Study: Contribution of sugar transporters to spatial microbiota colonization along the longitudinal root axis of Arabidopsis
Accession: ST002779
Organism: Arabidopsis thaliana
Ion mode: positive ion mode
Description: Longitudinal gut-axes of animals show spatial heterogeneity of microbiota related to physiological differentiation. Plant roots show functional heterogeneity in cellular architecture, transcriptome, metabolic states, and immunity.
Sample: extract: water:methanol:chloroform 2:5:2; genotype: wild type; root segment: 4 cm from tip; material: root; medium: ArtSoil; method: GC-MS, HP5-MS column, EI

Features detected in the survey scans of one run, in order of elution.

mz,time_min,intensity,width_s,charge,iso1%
328.967,13.76,2.9e3,2,-,-
266.024,13.76,2.7e3,2,-,-
189.022,13.76,2.7e3,1,-,-
357.229,13.76,2.5e3,1,-,-
295.102,13.77,1.9e4,2,1,30
326.972,13.77,1.7e4,2,-,-
433.084,13.77,1.6e4,2,1,24
265.024,13.77,1.0e4,2,-,-
489.054,13.77,9.6e3,2,1,46
339.036,13.77,7.8e3,1,1,33
248.988,13.77,7.7e3,2,1,27
279.070,13.77,5.7e3,2,-,-
399.011,13.77,5.2e3,2,1,37
191.018,13.77,5.0e3,2,1,21
145.086,13.77,4.8e3,2,-,-
327.970,13.77,4.7e3,2,-,-
225.046,13.77,4.0e3,2,-,-
442.944,13.77,4.0e3,2,-,-
473.019,13.77,3.9e3,2,1,36
345.013,13.77,3.9e3,2,-,-
117.026,13.77,3.8e3,2,-,-
477.997,13.77,3.6e3,2,1,37
219.080,13.77,3.4e3,5,-,-
150.053,13.77,3.1e3,3,-,-
323.005,13.77,2.7e3,2,-,-
456.992,13.77,2.6e3,2,-,-
299.071,13.79,2.8e3,3,-,-
127.025,13.80,3.3e3,41,-,-
218.085,13.85,6.1e3,5,-,-
204.099,13.85,1.8e4,2,1,24
191.091,13.85,1.3e4,2,1,18
292.133,13.87,5.4e3,2,1,28
117.071,13.87,4.8e3,2,-,-
157.065,13.88,2.9e3,1,-,-
218.083,13.88,7.5e3,6,-,-
185.058,13.88,6.9e3,2,-,-
163.095,13.88,6.0e3,2,-,-
72.039,13.88,6.0e3,2,-,-
232.093,13.88,4.9e3,4,-,-
117.034,13.88,4.6e3,3,-,-
